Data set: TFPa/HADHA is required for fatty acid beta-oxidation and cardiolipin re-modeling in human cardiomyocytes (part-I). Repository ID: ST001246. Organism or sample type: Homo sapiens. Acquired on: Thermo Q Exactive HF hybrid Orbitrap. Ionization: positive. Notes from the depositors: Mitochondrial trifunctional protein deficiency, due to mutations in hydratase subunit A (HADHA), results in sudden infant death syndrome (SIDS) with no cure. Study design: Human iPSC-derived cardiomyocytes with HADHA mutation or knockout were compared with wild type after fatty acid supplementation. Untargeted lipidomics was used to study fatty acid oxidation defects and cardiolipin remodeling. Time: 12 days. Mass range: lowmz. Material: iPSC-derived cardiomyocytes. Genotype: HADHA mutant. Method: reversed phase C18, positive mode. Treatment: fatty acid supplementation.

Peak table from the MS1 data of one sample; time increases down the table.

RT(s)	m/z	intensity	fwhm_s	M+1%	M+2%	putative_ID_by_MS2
300	784.5848	6.7e8	5	49	13
300	196.1426	7.3e6	5	12	-
300	196.1484	4.4e6	4	13	-
300	740.5223	6.4e7	4	44	12	PE 36:4, C41H74NO8P [M+H]+
301	720.5536	4.5e7	4	47	11	C39H79NO8P+
301	806.5662	6.5e6	5	47	-
301	196.3933	3.4e6	5	-	-
302	834.6002	3.8e7	9	55	16	C48H84NO8P [M+H]+
302	149.0233	1.5e7	5	-	-	C8H5O3+
302	906.6060	7.3e6	4	-	-	PI 38:3, C47H85O13P [M+NH4]+
302	796.5840	6.0e6	5	43	10
302	280.1622	4.3e6	19	-	-
302	690.5070	4.1e6	9	53	-
302	205.0858	4.1e6	20	-	-	C12H13O3+
303	907.6092	3.9e6	4	33	-
303	889.5798	3.4e6	4	43	-
303	629.5498	7.6e6	4	44	10
303	692.5585	5.2e6	4	42	12	PC O-30:0, C38H78NO7P [M+H]+
304	766.5393	1.5e8	3	52	14	C43H77NO8P+
305	766.5733	4.5e8	4	52	-	PC O-36:5, C44H80NO7P [M+H]+
305	746.5693	5.8e7	5	47	12
305	191.6397	5.6e6	4	-	-
306	149.0233	1.1e7	2	-	-	C8H5O3+
307	748.5272	3.1e7	3	48	14
307	716.5222	1.9e7	5	45	11	C39H75NO8P+
308	792.5898	3.1e8	3	52	-	PC O-38:6, C46H82NO7P [M+H]+
308	814.5586	6.2e7	3	47	14
308	430.3799	4.1e7	3	38	8
308	838.5587	3.0e7	3	50	14
308	796.5840	2.9e7	2	49	14	C45H83NO8P+
308	834.6002	2.8e7	3	52	14	C48H84NO8P [M+H]+
308	716.5589	2.6e7	3	45	-	PC O-32:2, C40H78NO7P [M+H]+
308	149.0233	1.8e7	4	11	-	C8H5O3+
308	429.3724	1.7e7	3	-	-
308	718.5734	1.5e7	4	-	-
308	772.5842	1.3e7	9	48	13	C43H82NO8P [M+H]+
308	391.2840	7.0e6	8	24	-
308	198.1438	3.4e6	3	-	-
308	776.5466	3.3e6	4	40	-
309	742.5384	3.1e7	4	46	11	C41H77NO8P+
309	774.5431	1.3e7	5	47	-	C45H77NO7P+
311	818.6055	4.4e6	6	56	-
311	768.5896	2.0e8	4	48	13	C44H82NO7P [M+H]+
311	742.5741	7.6e7	4	46	-	PC O-34:3, C42H80NO7P [M+H]+
312	149.0232	1.5e7	4	-	-	C8H5O3+
312	186.0580	4.0e6	10	-	-
312	860.6155	1.9e7	4	58	15
313	130.1590	1.8e7	23	10	-	C8H20N+
313	719.5776	5.6e6	6	26	-
314	629.5498	1.4e7	4	43	11
314	906.6056	1.3e7	4	49	16	PI 38:3, C47H85O13P [M+NH4]+
314	932.6213	5.3e6	4	58	20	PI 40:4, C49H87O13P [M+NH4]+
314	655.5652	4.6e6	4	50	-
314	794.6051	1.6e8	4	50	14	PC O-38:5, C46H84NO7P [M+H]+
314	889.5789	5.8e6	4	50	17
316	731.6058	4.5e8	4	47	12	C41H84N2O6P+
316	182.8980	4.7e6	4	-	-
316	810.6000	3.7e8	4	52	15	C46H84NO8P [M+H]+
316	784.5844	1.6e8	5	50	13
316	834.5993	5.5e6	4	56	-	C48H84NO8P [M+H]+
316	202.6462	3.7e6	4	19	-
316	820.6198	3.5e6	3	55	22
316	724.5278	4.5e8	4	45	12
316	744.5891	1.9e7	5	45	12
316	181.1284	4.4e6	4	-	-
316	780.5889	3.5e6	4	-	-
319	734.5695	1.7e9	4	45	12
319	840.5743	3.2e7	5	52	15
319	183.6388	1.7e7	4	11	-
319	183.6441	1.2e7	4	12	-
319	183.8895	7.9e6	4	-	-
319	183.8947	5.1e6	4	-	-
320	836.6157	4.6e7	3	58	15
320	792.5525	5.8e6	4	47	-	C45H79NO8P+
320	605.5501	5.6e6	3	39	-
320	770.6038	5.2e6	3	44	-
320	735.4946	5.2e6	5	-	-
320	750.5426	2.6e8	4	48	13	C43H77NO7P+
320	768.5522	8.1e6	3	52	17
320	882.6065	3.7e6	3	46	-	PI 36:1, C45H85O13P [M+NH4]+
321	776.5574	5.3e6	4	-	-	C45H78NO7P [M+H]+
321	757.6213	4.3e6	4	53	-	C43H86N2O6P+
323	184.0732	5.2e6	12	-	-	C5H15NO4P+
324	760.5850	2.8e9	6	46	12	C42H82NO8P [M+H]+
324	190.1426	2.9e7	6	12	-
324	190.1482	1.9e7	6	12	-
324	190.3932	1.4e7	6	-	-
324	190.3987	8.9e6	6	-	-
324	700.5281	5.2e6	6	54	-	C39H75NO7P+
326	790.5582	9.8e7	5	50	15
327	579.5340	1.2e7	4	38	-	C37H71O4+
327	810.6000	4.5e8	4	53	15	C46H84NO8P [M+H]+
327	202.6462	5.0e6	4	-	-
327	770.6019	3.5e6	9	69	-
328	786.6006	1.4e9	4	49	14	C44H85NO8P+
328	768.5513	3.0e7	7	48	13
328	196.6465	1.4e7	4	13	-
328	196.6523	9.6e6	4	13	-
328	196.8971	6.6e6	4	-	-
328	742.5375	6.0e6	4	59	15	C41H77NO8P+
328	793.5602	4.9e6	4	-	-
328	196.9030	4.5e6	4	-	-
328	130.1590	1.3e7	4	-	-	C8H20N+
329	836.6156	5.7e7	4	56	16
329	733.6215	1.4e7	5	41	12	C41H85N2O6P [M+H]+
329	738.5430	8.7e6	4	43	14	C42H77NO7P+
329	816.5743	5.0e6	12	-	-
330	538.5190	2.2e7	4	38	7	Cer 34:1;O2, C34H67NO3 [M+H]+
330	520.5083	7.6e6	4	39	-	Cer 34:1;O2, C34H67NO3 [M+H-H2O]+
330	692.5219	5.4e6	4	42	-
331	794.5678	3.6e7	4	51	15	C45H81NO8P+
332	794.6047	5.0e7	4	51	-	PC O-38:5, C46H84NO7P [M+H]+
332	490.4250	2.3e7	3	34	6	C31H56NO3+
332	748.5848	1.7e7	5	43	-	C41H82NO8P [M+H]+
332	768.5897	1.5e7	4	53	-	C44H82NO7P [M+H]+
332	862.6319	5.6e6	6	49	18
332	473.3986	4.4e6	3	38	-
332	149.0233	1.3e7	5	-	-	C8H5O3+
333	149.0233	1.4e7	2	-	-	C8H5O3+
334	726.5429	1.4e7	5	49	10
334	808.5827	4.0e6	8	-	-
334	718.5382	9.1e7	4	46	11	PE 34:1, C39H76NO8P [M+H]+
336	776.5580	5.9e6	4	50	14
336	718.5738	1.3e8	4	45	-	PC O-32:1, C40H80NO7P [M+H]+
336	820.6207	1.4e7	5	54	-	C48H86NO7P [M+H]+
336	738.5431	1.3e7	4	45	12	C42H76NO7P [M+H]+
336	829.6786	3.8e6	4	-	-
338	768.5535	4.3e8	4	48	13
338	192.1347	4.3e6	4	14	-
338	796.6195	3.6e7	7	51	13
338	748.5844	2.4e7	4	45	9	C41H82NO8P [M+H]+
339	744.5543	1.0e8	4	47	12	C41H79NO8P+
339	794.5684	2.1e7	4	51	14	C45H81NO8P+
339	149.0233	1.5e7	7	-	-	C8H5O3+
340	744.5896	1.9e8	4	49	-
340	823.6399	6.9e6	4	-	-
341	822.6363	1.5e7	4	-	-	PC O-40:5, C48H88NO7P [M+H]+
342	720.5900	1.4e8	4	45	11	C40H83NO7P+
342	836.6159	7.3e6	4	59	-
342	794.6055	7.6e7	5	53	-	PC O-38:5, C46H84NO7P [M+H]+
342	774.6001	4.1e7	5	48	14
343	812.6161	2.3e8	6	52	-	C46H87NO8P+
344	752.5582	2.2e8	4	48	12
344	814.6222	3.3e7	6	21	-
344	776.5581	1.0e7	5	59	-	C45H79NO7P+
344	820.6209	5.4e6	5	-	-
345	770.6050	3.3e7	5	50	-
345	726.5431	2.4e7	4	46	11
345	749.6152	8.3e6	4	13	-
345	186.6480	4.1e6	4	-	-
346	746.6060	4.0e8	4	47	12
346	842.5901	2.9e7	3	51	15	PS 40:3, C46H84NO10P [M+H]+
346	149.0233	2.0e7	7	-	-	C8H5O3+
346	800.6154	4.8e6	5	57	10
347	778.5741	5.4e7	4	49	14	C45H80NO7P [M+H]+
349	796.6210	5.7e7	4	51	13
349	772.6206	3.0e7	5	47	11	PC O-36:2, C44H86NO7P [M+H]+
349	676.5276	6.0e6	4	45	8	C37H74NO7P [M+H]+
349	149.0233	1.7e7	2	-	-	C8H5O3+
350	534.5241	4.7e6	4	36	8
351	663.4534	2.0e7	4	50	12
351	552.5348	1.4e7	4	37	8	Cer 35:1;O2, C35H69NO3 [M+H]+
351	750.5582	1.3e7	4	51	-
351	680.4802	9.2e6	4	44	12
351	764.5739	5.4e6	4	55	-
351	822.6367	6.0e6	5	54	16	C48H88NO7P [M+H]+
351	186.0580	5.7e6	9	8	5
352	149.0233	1.8e7	5	-	-	C8H5O3+
353	702.5431	1.1e8	4	44	10	C39H77NO7P+
353	794.5688	1.1e7	4	47	-	C45H81NO8P+
353	838.6316	1.1e8	4	51	15
353	812.6159	8.3e7	4	51	15	C46H87NO8P+
353	770.5687	2.7e7	4	49	13	C43H81NO8P+
354	759.6370	1.3e8	4	50	13	C43H87N2O6P [M+H]+
354	785.6523	2.1e7	5	55	12	C45H90N2O6P+
354	864.6472	7.4e6	7	-	-	C50H90NO8P [M+H]+
355	752.5589	4.0e8	5	48	13
355	188.1362	4.1e6	4	13	-
356	865.6505	3.9e6	6	-	-
357	778.5738	2.9e7	4	51	-
357	762.6004	5.4e8	4	47	13	PC 34:0, C42H84NO8P [M+H]+
357	190.6465	5.5e6	4	13	-
358	728.5587	3.5e7	4	44	12	C41H78NO7P [M+H]+
358	190.6521	3.8e6	4	-	-
359	784.5832	3.8e6	4	51	-
360	811.6680	4.5e7	5	52	15	SM 42:3;O2, C47H91N2O6P [M+H]+
360	796.6207	1.5e7	5	58	-
362	788.6164	7.7e8	6	49	13	C44H87NO8P+
362	810.5974	8.2e6	7	49	-	C44H86NNaO8P+
362	197.1504	8.1e6	5	12	-
362	197.1563	4.9e6	5	13	-
362	197.4011	3.9e6	6	-	-
363	818.5916	4.2e6	7	52	17	PS 38:1, C44H84NO10P [M+H]+
364	788.6847	5.2e6	6	-	-
364	814.6315	1.1e8	5	51	14	PC 38:2, C46H88NO8P [M+H]+
364	796.5841	7.1e7	4	54	13	C45H83NO8P+
364	149.0233	1.7e7	3	-	-	C8H5O3+
365	770.5692	7.7e7	4	47	13	PE 38:3, C43H80NO8P [M+H]+
365	864.6475	7.0e6	4	46	17	C50H90NO8P [M+H]+
367	798.6363	2.2e7	4	52	13	PC O-38:3, C46H88NO7P [M+H]+
367	634.5403	1.9e7	4	44	10
368	639.4956	3.9e6	3	48	11
368	720.5537	1.6e7	5	42	10	PE 34:0, C39H78NO8P [M+H]+
370	566.5505	3.1e7	4	39	8	Cer 36:1;O2, C36H71NO3 [M+H]+
370	822.6370	1.1e7	5	52	-	C48H89NO7P+
370	824.6513	9.8e6	4	49	14	PC O-40:4, C48H90NO7P [M+H]+
370	548.5399	9.6e6	4	39	-	Cer 36:1;O2, C36H71NO3 [M+H-H2O]+
370	778.5747	8.1e6	4	49	-	C45H81NO7P+
370	588.5323	5.1e6	3	42	8
370	665.5114	4.1e6	3	43	13
370	761.6523	3.7e6	5	44	11
371	796.6212	5.1e6	4	52	-
371	660.5560	1.5e7	4	49	12	DG 38:5, C41H70O5 [M+NH4]+
371	584.5245	3.5e6	7	42	9
373	746.5700	1.3e8	4	46	12
373	754.5741	7.3e7	5	47	13	C43H81NO7P+
373	550.5557	3.5e6	5	41	9
374	772.5847	1.1e7	5	50	13	C43H83NO8P+
374	799.6697	7.8e6	4	53	16	SM 41:2;O2, C46H91N2O6P [M+H]+
375	840.6473	1.7e7	6	48	14
375	831.6947	9.7e6	4	54	15
375	610.5403	2.0e7	4	41	9
375	746.6050	9.6e6	4	49	-
376	149.0233	2.2e7	14	-	-	C8H5O3+
376	615.4956	5.4e6	4	44	10
377	824.6523	8.0e6	5	57	14	PC O-40:4, C48H90NO7P [M+H]+
378	798.6368	3.6e6	6	41	10	PC O-38:3, C46H88NO7P [M+H]+
379	772.6212	1.4e7	6	46	-	PC O-36:2, C44H86NO7P [M+H]+
379	641.5115	3.8e6	4	49	12
379	636.5562	1.0e7	4	42	10	DG 36:3, C39H70O5 [M+NH4]+
381	748.6215	6.4e7	5	46	12	C42H87NO7P+
383	780.5902	8.9e7	4	50	15	C45H82NO7P [M+H]+
383	840.6476	4.4e7	4	53	15
383	754.5743	1.5e7	4	51	-	C43H80NO7P [M+H]+
383	866.6632	5.6e6	9	50	13
383	802.5718	4.7e6	6	58	-
384	774.6368	1.2e7	6	48	13	C44H89NO7P+
385	149.0233	2.3e7	20	9	-	C8H5O3+
387	186.0581	9.0e6	26	8	-
387	301.1409	4.2e6	6	19	-
389	704.5590	5.3e6	5	46	-	PE O-34:1, C39H78NO7P [M+H]+
389	662.5719	4.2e6	4	42	-	DG 38:4, C41H72O5 [M+NH4]+
392	730.5745	2.5e7	5	47	12	C41H80NO7P [M+H]+
394	798.6007	2.2e7	4	50	15	PE 40:3, C45H84NO8P [M+H]+
394	813.6846	3.8e8	5	53	14	C47H94N2O6P+
394	787.6688	1.5e8	3	50	14
394	835.6659	1.1e7	8	-	-	C47H93N2NaO6P+
394	203.4174	3.9e6	5	14	-
396	816.6473	1.8e7	5	49	15	PC 38:1, C46H90NO8P [M+H]+
396	790.6318	1.3e7	5	52	14	PC 36:0, C44H88NO8P [M+H]+
396	836.6692	5.6e6	8	29	-
396	809.6508	6.6e6	3	52	15
397	662.5717	5.0e6	7	41	13	DG 38:4, C41H72O5 [M+NH4]+
400	548.5037	4.4e7	5	39	8	C35H66NO3+
400	688.5875	4.3e6	4	44	12
400	149.0233	2.5e7	3	-	-	C8H5O3+
400	842.6633	3.5e6	5	59	16	C48H92NO8P [M+H]+
403	591.4958	1.2e7	3	39	9
403	586.5404	9.6e6	4	37	8	DG 32:0, C35H68O5 [M+NH4]+
404	149.0233	2.3e7	5	-	-	C8H5O3+
407	662.5717	6.7e7	4	44	11	DG 38:4, C41H72O5 [M+NH4]+
407	612.5559	4.2e7	4	42	9	DG 34:1, C37H70O5 [M+NH4]+
407	667.5269	3.4e7	4	45	11
407	617.5112	1.8e7	4	39	8	C37H70NaO5+
407	815.6996	4.4e6	5	52	13	SM 42:1;O2, C47H95N2O6P [M+H]+
407	577.5185	3.7e6	4	39	11	C37H69O4+
410	810.6815	4.5e6	5	51	17	HexCer 42:2;O2, C48H91NO8 [M+H]+
411	149.0233	2.6e7	6	-	-	C8H5O3+
411	638.5716	2.3e7	4	45	11	DG 36:2, C39H72O5 [M+NH4]+
411	832.6634	5.3e6	5	-	-	C48H91NNaO8+
412	782.6056	2.1e7	3	51	13	C45H84NO7P [M+H]+
412	643.5270	8.1e6	8	43	10
412	594.5817	7.1e6	4	47	10
412	806.6476	3.4e6	4	55	15
414	149.0233	2.6e7	11	-	-	C8H5O3+
414	578.5869	3.4e6	5	43	12	C38H76NO2+
415	646.6132	6.5e6	4	46	12	Cer 42:3;O2, C42H79NO3 [M+H]+
415	668.5951	4.6e6	5	46	12	C42H79NNaO3+
422	301.1410	8.8e6	19	19	-
425	669.5430	4.0e6	5	53	11
426	664.5875	4.2e6	5	43	12
430	149.0233	2.6e7	8	-	-	C8H5O3+
432	149.0233	2.9e7	4	9	-	C8H5O3+
432	269.2263	5.1e6	5	22	3
432	841.7160	4.1e6	4	53	14	C49H98N2O6P+
434	815.7003	5.4e7	5	54	16	C47H96N2O6P+
434	837.6818	1.4e7	5	52	14
436	690.6034	4.0e6	4	48	20	DG 40:4, C43H76O5 [M+NH4]+
436	664.5875	5.1e6	4	46	12
436	695.5587	3.4e6	4	48	13
437	669.5430	5.0e6	4	44	12
441	149.0233	2.6e7	7	-	-	C8H5O3+
441	619.5270	3.6e7	5	40	10
443	614.5718	4.8e7	4	43	9	DG 34:0, C37H72O5 [M+NH4]+
443	579.5345	3.4e7	4	41	9	C37H71O4+
446	640.5874	8.1e6	5	44	-	DG 36:1, C39H74O5 [M+NH4]+
446	149.0233	2.5e7	5	-	-	C8H5O3+
446	645.5427	6.8e6	4	43	10
447	163.1328	3.8e6	41	-	-
448	647.4588	5.7e6	4	51	11
450	648.6288	2.9e7	5	46	12	Cer 42:2;O2, C42H81NO3 [M+H]+
450	670.6107	1.3e7	5	46	11
450	630.6181	7.7e6	5	47	-	C42H80NO2+
450	735.7337	3.6e6	4	58	13
451	622.6131	8.7e6	4	48	-	Cer 40:1;O2, C40H79NO3 [M+H]+
451	644.5951	4.6e6	5	43	9
452	149.0233	2.3e7	6	-	-	C8H5O3+
457	163.1328	3.3e6	5	-	-
461	163.1328	3.4e6	11	-	-
466	269.2263	1.1e8	5	22	2
466	149.0233	3.8e7	15	9	1	C8H5O3+
466	413.2661	3.8e6	25	-	-
474	149.0233	2.5e7	5	-	-	C8H5O3+
474	301.1410	1.4e7	26	17	-
480	149.0233	3.4e7	5	9	-	C8H5O3+
481	642.6030	3.3e8	4	44	10	DG 36:0, C39H76O5 [M+NH4]+
481	607.5655	2.5e8	4	43	10	C39H75O4+
481	647.5579	7.1e7	5	42	10
481	341.3048	2.9e7	4	23	3	C21H41O3+
481	625.5762	1.6e7	4	44	10	C39H77O5+
481	670.6372	4.3e6	5	47	11
481	160.6476	3.6e6	4	-	-
481	663.5322	3.5e6	5	46	13
484	149.0233	2.9e7	7	-	-	C8H5O3+
488	650.6444	8.4e6	5	46	11	Cer 42:1;O2, C42H83NO3 [M+H]+
490	672.6264	5.7e6	5	49	-
491	149.0233	2.5e7	6	9	-	C8H5O3+
501	149.0233	2.6e7	4	-	-	C8H5O3+
505	269.2262	1.5e7	5	20	3
512	149.0233	2.8e7	9	8	-	C8H5O3+
519	149.0233	3.7e7	10	9	-	C8H5O3+
519	301.1410	1.6e7	42	18	2
519	413.2661	4.0e6	38	27	3
528	149.0233	4.2e7	8	8	-	C8H5O3+
529	163.1328	3.4e6	14	-	-
531	882.7331	2.7e7	4	66	21
533	599.5031	2.4e7	5	43	10
536	149.0233	3.0e7	7	-	-	C8H5O3+
545	149.0233	3.1e7	6	8	-	C8H5O3+
545	301.1410	8.1e6	11	17	2
548	380.2794	3.6e6	121	24	-	C22H38NO4+
551	149.0233	3.0e7	9	-	-	C8H5O3+
554	599.5032	7.7e6	6	43	-
554	601.5188	7.2e6	6	44	12
557	880.7176	5.8e7	5	66	22
557	863.6911	1.3e7	5	68	23
557	950.7955	4.1e6	5	67	24
558	885.6725	4.5e6	5	-	-
560	842.7230	3.4e6	7	60	-	TG 50:5, C53H92O6 [M+NH4]+
562	149.0233	3.0e7	3	-	-	C8H5O3+
563	141.0004	3.3e6	34	-	-
563	149.0233	3.0e7	3	9	-	C8H5O3+
565	301.1409	6.2e6	14	18	-
567	149.0233	3.0e7	3	9	-	C8H5O3+
568	163.1328	3.4e6	54	-	-
570	149.0233	3.0e7	3	-	-	C8H5O3+
572	818.7232	4.1e6	20	-	-
573	601.5188	6.2e6	5	40	13	C39H69O4+
577	894.7544	7.2e6	12	59	-	TG 54:7, C57H96O6 [M+NH4]+
577	868.7387	4.6e6	5	60	-	TG 52:6, C55H94O6 [M+NH4]+
580	149.0233	3.3e7	7	9	1	C8H5O3+
583	920.7700	1.1e7	6	65	-
584	946.7855	1.6e7	6	66	-
584	972.8012	6.2e6	8	72	30	TG 60:10, C63H102O6 [M+NH4]+
584	951.7410	3.6e6	7	68	-
586	844.7388	1.5e7	6	57	17	TG 50:4, C53H94O6 [M+NH4]+
589	875.7097	4.3e6	6	62	19
591	149.0233	3.6e7	7	-	-	C8H5O3+
591	870.7545	2.8e7	8	63	-
591	794.7230	1.5e7	5	52	14
591	901.7250	7.8e6	6	59	22
591	768.7073	3.6e6	4	-	-
592	896.7700	5.5e7	6	63	22
593	922.7854	5.0e7	6	68	25	TG 56:7, C59H100O6 [M+NH4]+
593	927.7408	5.5e6	8	71	22	C59H100O6 [M+Na]+
595	820.7387	2.5e7	6	58	17	TG 48:2, C51H94O6 [M+NH4]+
596	150.0266	3.7e6	55	-	-
597	846.7545	3.6e7	7	61	20	TG 50:3, C53H96O6 [M+NH4]+
597	851.7096	5.0e6	7	56	20	C53H96O6 [M+Na]+
600	872.7700	5.3e7	5	63	-
601	149.0233	2.8e7	2	-	-	C8H5O3+
601	877.7251	7.1e6	5	58	20
601	369.3514	4.1e6	4	29	6	C27H45+
601	942.8482	3.7e6	5	-	-
603	149.0233	2.8e7	3	-	-	C8H5O3+
603	1000.8321	4.1e6	14	75	-	TG 62:10, C65H106O6 [M+NH4]+
604	953.7567	3.4e6	9	71	-
605	948.8011	2.3e7	9	69	-
605	974.8167	1.7e7	6	73	28	TG 60:9, C63H104O6 [M+NH4]+
608	149.0233	2.9e7	2	-	-	C8H5O3+
608	820.7387	7.3e6	5	58	17	TG 48:2, C51H94O6 [M+NH4]+
608	163.1328	3.6e6	30	-	-
609	846.7544	2.4e7	5	59	19	TG 50:3, C53H96O6 [M+NH4]+
611	149.0233	3.0e7	4	-	-	C8H5O3+
613	955.7713	4.3e6	8	57	17
613	872.7700	7.6e7	5	63	-
613	950.8163	5.4e7	8	68	-	TG 58:7, C61H104O6 [M+NH4]+
613	942.8479	5.3e6	5	65	-
614	149.0233	2.5e7	2	-	-	C8H5O3+
615	898.7857	1.9e8	5	62	21
